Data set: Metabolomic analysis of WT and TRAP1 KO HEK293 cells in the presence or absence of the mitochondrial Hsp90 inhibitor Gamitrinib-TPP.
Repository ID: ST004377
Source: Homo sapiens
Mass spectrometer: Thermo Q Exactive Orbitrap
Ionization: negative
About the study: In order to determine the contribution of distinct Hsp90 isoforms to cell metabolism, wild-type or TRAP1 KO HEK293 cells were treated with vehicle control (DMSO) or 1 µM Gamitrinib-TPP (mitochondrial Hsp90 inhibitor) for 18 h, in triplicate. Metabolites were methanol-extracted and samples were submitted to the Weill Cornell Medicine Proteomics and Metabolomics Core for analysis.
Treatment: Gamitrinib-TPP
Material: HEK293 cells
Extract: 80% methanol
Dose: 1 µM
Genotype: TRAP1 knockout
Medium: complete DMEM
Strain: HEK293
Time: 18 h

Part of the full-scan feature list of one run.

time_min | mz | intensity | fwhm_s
10.53 | 130.957 | 2.6e6 | 5
10.53 | 405.119 | 3.5e5 | 6
10.55 | 181.966 | 2.5e6 | 22
10.55 | 287.912 | 3.5e5 | 5
10.55 | 320.092 | 3.4e5 | 7
10.57 | 108.013 | 2.7e6 | 6
10.57 | 94.925 | 1.6e6 | 6
10.59 | 112.999 | 1.5e6 | 201
10.59 | 112.986 | 8.4e5 | 31
10.59 | 130.889 | 7.9e5 | 9
10.59 | 128.892 | 6.9e5 | 11
10.61 | 79.957 | 4.8e5 | 6
10.61 | 145.107 | 4.6e5 | 11
10.63 | 124.007 | 8.1e7 | 14
10.63 | 125.011 | 2.4e6 | 14
10.63 | 146.059 | 2.2e6 | 5
10.63 | 249.022 | 2.2e6 | 14
10.63 | 258.921 | 7.2e5 | 19
10.63 | 276.932 | 6.3e5 | 19
10.63 | 165.040 | 6.2e5 | 24
10.63 | 195.976 | 6.0e5 | 15
10.65 | 125.007 | 7.7e5 | 14
10.65 | 384.972 | 6.6e5 | 124
10.65 | 70.946 | 5.4e5 | 16
10.65 | 146.068 | 5.0e5 | 9
10.65 | 125.004 | 3.3e5 | 14
10.67 | 215.033 | 5.6e7 | 5
10.67 | 160.061 | 2.1e6 | 15
10.67 | 130.062 | 1.4e6 | 5
10.67 | 250.093 | 1.3e6 | 15
10.67 | 174.947 | 1.3e6 | 18
10.67 | 214.049 | 9.1e5 | 47
10.67 | 140.976 | 7.4e5 | 16
10.67 | 379.082 | 6.8e5 | 18
10.67 | 319.006 | 5.9e5 | 5
10.67 | 124.012 | 5.5e5 | 14
10.67 | 87.973 | 4.5e5 | 18
10.67 | 79.957 | 4.5e5 | 5
10.67 | 283.030 | 3.9e5 | 7
10.69 | 280.104 | 1.9e7 | 16
10.69 | 127.051 | 1.3e7 | 7
10.69 | 89.024 | 3.3e6 | 6
10.69 | 377.086 | 2.2e6 | 16
10.69 | 94.991 | 1.3e6 | 12
10.69 | 316.080 | 7.6e5 | 15
10.69 | 72.943 | 6.5e5 | 14
10.69 | 142.973 | 6.5e5 | 14
10.69 | 193.979 | 5.5e5 | 15
10.69 | 286.070 | 5.3e5 | 14
10.69 | 197.958 | 3.7e5 | 22
10.69 | 80.975 | 3.5e5 | 22
10.71 | 330.919 | 3.3e6 | 21
10.71 | 271.004 | 2.7e6 | 19
10.71 | 378.098 | 2.2e6 | 15
10.71 | 119.035 | 2.1e6 | 11
10.71 | 252.942 | 2.0e6 | 22
10.71 | 112.999 | 1.8e6 | 5
10.71 | 109.041 | 8.6e5 | 8
10.71 | 145.071 | 8.0e5 | 13
10.71 | 96.988 | 5.6e5 | 25
10.71 | 253.942 | 3.9e5 | 21
10.71 | 418.001 | 3.8e5 | 8
10.71 | 176.056 | 3.4e5 | 21
10.73 | 181.039 | 1.7e7 | 15
10.73 | 312.908 | 2.6e6 | 23
10.73 | 198.954 | 1.5e6 | 21
10.73 | 125.036 | 1.1e6 | 15
10.73 | 329.923 | 8.7e5 | 21
10.73 | 174.964 | 7.6e5 | 21
10.73 | 270.077 | 5.6e5 | 12
10.75 | 145.062 | 4.7e8 | 16
10.75 | 254.939 | 7.7e5 | 22
10.75 | 234.931 | 6.4e5 | 23
10.75 | 251.945 | 4.6e5 | 22
10.75 | 218.941 | 4.0e5 | 20
10.75 | 224.988 | 3.8e5 | 12
10.77 | 146.059 | 3.5e6 | 13
10.77 | 130.957 | 1.8e6 | 16
10.77 | 308.099 | 1.4e6 | 13
10.77 | 311.912 | 6.8e5 | 23
10.77 | 80.917 | 6.0e5 | 11
10.77 | 78.919 | 5.4e5 | 13
10.79 | 145.056 | 3.5e6 | 14
10.79 | 145.057 | 3.2e6 | 7
10.79 | 98.967 | 2.5e6 | 19
10.79 | 145.054 | 1.4e6 | 15
10.79 | 145.052 | 7.1e5 | 15
10.79 | 292.059 | 7.0e5 | 11
10.79 | 291.131 | 6.7e5 | 9
10.79 | 173.082 | 5.3e5 | 21
10.79 | 145.051 | 4.5e5 | 15
10.79 | 350.017 | 3.9e5 | 11
10.80 | 208.935 | 3.0e7 | 22
10.80 | 210.932 | 1.3e7 | 22
10.80 | 118.051 | 4.3e6 | 13
10.80 | 286.912 | 3.4e6 | 5
10.80 | 209.934 | 3.0e6 | 22
10.80 | 134.895 | 1.8e6 | 5
10.80 | 288.909 | 1.4e6 | 5
10.80 | 132.946 | 1.2e6 | 18
10.80 | 211.931 | 1.1e6 | 24
10.80 | 145.108 | 1.0e6 | 14
10.80 | 232.925 | 8.7e5 | 5
10.80 | 146.046 | 8.3e5 | 13
10.80 | 218.033 | 7.1e5 | 5
10.80 | 130.062 | 7.1e5 | 5
10.80 | 145.014 | 6.3e5 | 12
10.80 | 136.892 | 6.1e5 | 5
10.80 | 336.899 | 5.9e5 | 23
10.80 | 364.889 | 4.6e5 | 7
10.80 | 287.912 | 4.6e5 | 5
10.80 | 226.986 | 4.2e5 | 12
10.80 | 134.944 | 4.1e5 | 9
10.82 | 131.046 | 3.6e6 | 5
10.82 | 203.021 | 2.0e6 | 14
10.82 | 87.009 | 1.3e6 | 18
10.82 | 260.979 | 7.1e5 | 13
10.82 | 199.001 | 3.2e5 | 15
10.84 | 112.986 | 1.2e6 | 15
10.84 | 262.976 | 4.2e5 | 14
10.86 | 112.999 | 1.9e6 | 50
10.88 | 154.062 | 3.4e6 | 12
10.88 | 88.004 | 1.6e6 | 101
10.88 | 316.115 | 4.1e5 | 12
10.90 | 131.046 | 1.6e7 | 6
10.90 | 96.970 | 9.1e6 | 20
10.90 | 89.024 | 4.1e6 | 13
10.90 | 195.051 | 3.6e6 | 12
10.90 | 168.043 | 3.3e6 | 9
10.90 | 92.928 | 2.8e6 | 28
10.90 | 94.925 | 1.9e6 | 17
10.90 | 112.986 | 1.1e6 | 47
10.90 | 212.928 | 7.1e5 | 21
10.90 | 204.020 | 3.3e5 | 9
10.92 | 150.887 | 3.7e5 | 12
10.92 | 152.884 | 3.7e5 | 11
10.94 | 282.065 | 1.5e6 | 8
10.94 | 113.036 | 1.3e6 | 10
10.94 | 318.042 | 1.1e6 | 13
10.94 | 114.020 | 9.4e5 | 51
10.94 | 167.023 | 4.8e5 | 10
10.94 | 268.801 | 3.4e5 | 8
10.96 | 343.091 | 2.5e6 | 18
10.96 | 345.088 | 9.3e5 | 17
10.98 | 130.957 | 3.2e6 | 7
10.98 | 132.954 | 1.3e6 | 24
11.02 | 116.973 | 3.7e5 | 57
11.04 | 89.024 | 4.1e6 | 15
11.04 | 141.017 | 3.7e6 | 14
11.04 | 698.088 | 4.4e5 | 13
11.06 | 307.115 | 1.5e7 | 16
11.06 | 74.025 | 2.1e6 | 16
11.06 | 305.045 | 1.6e6 | 20
11.06 | 87.009 | 1.3e6 | 37
11.06 | 187.072 | 1.1e6 | 15
11.06 | 75.009 | 6.5e5 | 126
11.08 | 129.056 | 5.5e5 | 39
11.08 | 365.073 | 3.9e5 | 12
11.11 | 662.108 | 6.4e5 | 12
11.13 | 141.017 | 4.2e6 | 5
11.13 | 104.035 | 4.1e6 | 6
11.19 | 270.065 | 5.7e5 | 15
11.21 | 97.041 | 6.3e5 | 65
11.23 | 104.035 | 5.1e6 | 11
11.23 | 278.001 | 1.2e6 | 13
11.23 | 161.994 | 7.7e5 | 9
11.23 | 231.060 | 3.7e5 | 8
11.27 | 145.062 | 1.1e7 | 5
11.27 | 215.033 | 9.3e6 | 5
11.27 | 236.078 | 3.2e6 | 13
11.27 | 217.030 | 3.2e6 | 5
11.27 | 124.007 | 1.2e6 | 5
11.27 | 116.035 | 8.7e5 | 20
11.27 | 272.054 | 7.9e5 | 10
11.27 | 174.088 | 7.4e5 | 13
11.27 | 127.051 | 3.7e5 | 5
11.32 | 155.002 | 4.4e6 | 39
11.32 | 328.115 | 6.6e5 | 11
11.34 | 266.088 | 2.1e6 | 12
11.34 | 94.981 | 4.5e5 | 99
11.34 | 664.124 | 4.0e5 | 14
11.36 | 141.017 | 5.1e6 | 22
11.38 | 127.015 | 9.9e5 | 58
11.40 | 321.088 | 3.6e5 | 17
11.42 | 328.059 | 1.5e6 | 18
11.42 | 83.025 | 5.4e5 | 63
11.42 | 635.148 | 5.2e5 | 14
11.42 | 304.061 | 4.2e5 | 14
11.44 | 306.077 | 7.9e7 | 14
11.44 | 613.166 | 1.1e6 | 11
11.44 | 205.072 | 3.5e5 | 28
11.46 | 218.036 | 6.4e5 | 17
11.46 | 272.089 | 4.7e5 | 14
11.46 | 228.064 | 4.1e5 | 15
11.48 | 242.080 | 9.5e6 | 17
11.48 | 168.043 | 4.6e6 | 17
11.48 | 89.024 | 4.0e6 | 36
11.48 | 489.143 | 5.4e5 | 13
11.48 | 306.095 | 4.9e5 | 16
11.48 | 306.091 | 4.7e5 | 13
11.50 | 154.028 | 6.3e5 | 19
11.51 | 102.056 | 7.9e5 | 5
11.51 | 145.999 | 3.6e5 | 20
11.55 | 593.147 | 4.9e5 | 12
11.57 | 146.036 | 3.8e5 | 12
11.59 | 329.112 | 1.1e6 | 14
11.59 | 97.041 | 5.5e5 | 8
11.59 | 293.099 | 5.2e5 | 29
11.59 | 129.056 | 5.0e5 | 18
11.61 | 146.046 | 2.8e8 | 8
11.61 | 102.056 | 1.6e6 | 6
11.61 | 129.039 | 9.0e5 | 12
11.61 | 101.024 | 8.1e5 | 6
11.63 | 168.028 | 1.1e6 | 18
11.63 | 228.049 | 8.9e5 | 19
11.63 | 75.009 | 5.5e5 | 5
11.63 | 288.065 | 4.2e5 | 17
11.65 | 128.035 | 1.7e7 | 19
11.65 | 308.099 | 1.6e6 | 11
11.65 | 147.043 | 1.1e6 | 14
11.65 | 146.091 | 4.4e5 | 7
11.65 | 116.072 | 3.3e5 | 446
11.67 | 315.081 | 3.3e6 | 14
11.67 | 146.040 | 1.9e6 | 13
11.67 | 166.018 | 1.5e6 | 14
11.67 | 146.051 | 1.1e6 | 18
11.67 | 146.054 | 7.0e5 | 15
11.67 | 146.055 | 3.8e5 | 14
11.67 | 124.007 | 3.6e5 | 12
11.69 | 286.060 | 2.3e7 | 15
11.69 | 455.096 | 6.2e5 | 13
11.71 | 337.063 | 7.1e5 | 15
11.75 | 320.011 | 9.3e5 | 19
11.75 | 130.087 | 5.7e5 | 29
11.77 | 218.067 | 1.2e6 | 13
11.79 | 129.056 | 5.3e5 | 26
11.79 | 160.062 | 4.2e5 | 13
11.81 | 301.065 | 8.4e5 | 10
11.83 | 112.999 | 1.6e6 | 449
11.83 | 87.009 | 1.3e6 | 24
11.85 | 114.020 | 9.4e5 | 18
11.85 | 88.040 | 7.8e5 | 16
11.85 | 302.099 | 7.7e5 | 12
11.85 | 115.004 | 6.6e5 | 15
11.85 | 305.996 | 5.7e5 | 9
11.87 | 132.030 | 6.0e7 | 15
11.87 | 155.002 | 4.7e6 | 449
11.87 | 287.050 | 6.1e5 | 10
11.87 | 145.051 | 5.5e5 | 10
11.87 | 382.550 | 3.9e5 | 16
11.91 | 231.062 | 2.7e6 | 14
11.91 | 110.985 | 5.1e5 | 17
11.96 | 161.046 | 1.2e6 | 7
11.96 | 114.020 | 8.6e5 | 6
11.98 | 170.046 | 4.7e5 | 15
12.00 | 188.056 | 3.0e7 | 13
12.00 | 261.073 | 2.4e6 | 14
12.00 | 145.051 | 8.1e5 | 14
12.00 | 97.041 | 6.7e5 | 29
12.00 | 144.067 | 4.2e5 | 15
12.02 | 273.038 | 1.7e6 | 13
12.02 | 468.129 | 8.8e5 | 13
12.02 | 367.105 | 3.3e5 | 14
12.04 | 239.077 | 3.4e7 | 17
12.04 | 215.033 | 1.7e7 | 14
12.04 | 161.046 | 1.8e6 | 9
12.04 | 308.099 | 1.5e6 | 13
12.04 | 225.062 | 9.9e5 | 17
12.06 | 179.056 | 2.3e7 | 15
12.06 | 283.030 | 5.8e5 | 17
12.06 | 154.062 | 3.4e5 | 17
12.06 | 118.051 | 3.4e5 | 43
12.08 | 141.017 | 7.1e6 | 62
12.08 | 223.020 | 4.5e5 | 18
12.10 | 101.024 | 8.6e5 | 10
12.10 | 145.062 | 3.9e5 | 17
12.13 | 208.935 | 2.7e6 | 14
12.13 | 210.932 | 1.2e6 | 14
12.13 | 286.912 | 3.5e5 | 12
12.15 | 172.958 | 3.2e6 | 18
12.15 | 232.979 | 7.1e5 | 15
12.15 | 200.057 | 6.5e5 | 13
12.15 | 173.958 | 3.2e5 | 17
12.19 | 143.108 | 5.5e5 | 15
12.19 | 83.025 | 4.9e5 | 64
12.19 | 156.030 | 4.6e5 | 8
12.21 | 278.026 | 3.6e5 | 12
12.23 | 171.007 | 1.4e6 | 17
12.26 | 101.024 | 7.9e5 | 8
12.26 | 256.044 | 3.6e5 | 11
12.28 | 174.047 | 6.1e5 | 16
12.28 | 371.071 | 3.4e5 | 9
12.30 | 130.051 | 2.7e6 | 19
12.30 | 115.040 | 7.1e5 | 518
12.30 | 129.056 | 5.3e5 | 15
12.30 | 175.038 | 4.8e5 | 19
12.32 | 174.041 | 1.3e8 | 14
12.32 | 89.024 | 3.7e6 | 17
12.32 | 114.020 | 1.5e6 | 25
12.32 | 166.994 | 1.2e6 | 494
12.32 | 78.959 | 7.4e5 | 5
12.34 | 156.030 | 6.4e5 | 16
12.40 | 92.025 | 5.4e5 | 268
12.42 | 221.060 | 6.6e6 | 16
12.42 | 421.065 | 2.5e6 | 12
12.42 | 232.010 | 1.6e6 | 17
12.42 | 632.106 | 6.3e5 | 10
12.42 | 443.046 | 5.7e5 | 15
12.42 | 432.096 | 4.3e5 | 12
12.42 | 654.088 | 3.6e5 | 11
12.42 | 273.038 | 3.5e5 | 15
12.42 | 211.026 | 3.4e5 | 13
12.44 | 210.029 | 2.9e7 | 13
12.44 | 96.970 | 5.5e6 | 17
12.44 | 192.018 | 3.0e6 | 12
12.44 | 78.959 | 2.4e6 | 12
12.44 | 88.004 | 1.3e6 | 28
12.44 | 468.129 | 1.1e6 | 15
12.44 | 120.981 | 4.0e5 | 12
12.48 | 344.039 | 4.7e5 | 10
12.52 | 426.022 | 1.4e6 | 17
12.52 | 613.145 | 5.0e5 | 10
12.54 | 288.006 | 7.6e5 | 11
12.54 | 146.046 | 7.0e5 | 11
12.56 | 168.991 | 2.3e6 | 11
12.56 | 246.968 | 2.1e6 | 9
12.56 | 324.946 | 1.2e6 | 7
12.56 | 333.059 | 6.1e5 | 10
12.56 | 203.068 | 5.6e5 | 9
12.56 | 228.958 | 4.0e5 | 9
12.58 | 174.947 | 1.5e6 | 5
12.58 | 302.534 | 1.5e6 | 15
12.58 | 383.113 | 6.1e5 | 11
12.58 | 167.997 | 3.7e5 | 11
12.58 | 497.102 | 3.6e5 | 11
12.58 | 628.062 | 3.5e5 | 9
12.61 | 606.077 | 1.2e7 | 14
12.61 | 229.012 | 1.2e6 | 16
12.61 | 252.924 | 1.1e6 | 6
12.61 | 234.914 | 5.5e5 | 5
12.61 | 111.020 | 3.5e5 | 458
12.63 | 326.935 | 5.3e5 | 5
12.63 | 330.902 | 3.8e5 | 6
12.63 | 308.006 | 3.5e5 | 9
12.63 | 312.891 | 3.3e5 | 6
12.65 | 254.913 | 3.0e6 | 5
12.65 | 314.880 | 1.1e6 | 5
12.65 | 129.056 | 4.9e5 | 25
12.65 | 394.846 | 4.4e5 | 5
12.65 | 236.903 | 4.2e5 | 6
12.67 | 266.968 | 1.0e6 | 8
12.69 | 326.989 | 8.2e5 | 11
12.71 | 134.943 | 3.3e5 | 6
12.73 | 174.947 | 4.3e6 | 10
12.73 | 132.946 | 1.3e6 | 6
12.75 | 117.019 | 3.8e6 | 15
12.75 | 216.928 | 1.4e6 | 49
12.75 | 314.906 | 1.3e6 | 48
12.75 | 147.030 | 1.1e6 | 17
12.75 | 75.009 | 6.7e5 | 32
12.75 | 198.918 | 4.0e5 | 46
12.78 | 194.946 | 8.0e7 | 23
12.78 | 96.970 | 7.4e7 | 9
12.78 | 176.936 | 2.7e7 | 22
12.78 | 292.924 | 2.1e7 | 24
12.78 | 390.901 | 2.5e6 | 22
12.78 | 512.823 | 2.4e6 | 24
12.78 | 414.846 | 1.5e6 | 23
12.78 | 488.877 | 5.3e5 | 19
12.80 | 174.947 | 4.2e6 | 27
12.80 | 196.951 | 1.4e6 | 22
12.80 | 132.946 | 1.2e6 | 10
12.80 | 610.805 | 7.9e5 | 24
12.80 | 156.991 | 5.9e5 | 99
12.82 | 78.959 | 4.5e6 | 10
12.82 | 178.973 | 1.7e6 | 55
12.82 | 158.925 | 3.4e5 | 23
12.84 | 96.970 | 7.1e7 | 19
12.86 | 78.959 | 4.4e6 | 24
12.88 | 116.035 | 3.4e5 | 405
12.90 | 259.022 | 1.3e6 | 18
12.90 | 87.009 | 1.3e6 | 419
12.93 | 135.945 | 7.7e5 | 23
12.93 | 357.000 | 6.1e5 | 18
12.93 | 129.056 | 5.2e5 | 367
12.95 | 119.035 | 4.1e6 | 491
12.95 | 112.986 | 7.5e5 | 368
12.95 | 196.895 | 7.1e5 | 37
12.95 | 130.087 | 4.1e5 | 377
12.97 | 194.939 | 3.5e5 | 9
12.99 | 412.882 | 1.2e6 | 43
12.99 | 127.015 | 9.7e5 | 415
12.99 | 510.859 | 3.6e5 | 36
13.03 | 89.024 | 3.8e6 | 21
13.08 | 89.025 | 3.4e6 | 5
13.12 | 334.880 | 1.7e6 | 32
13.14 | 145.014 | 4.2e6 | 14
13.14 | 101.024 | 1.2e6 | 402
13.27 | 308.099 | 7.9e5 | 14
13.27 | 406.076 | 4.3e5 | 14
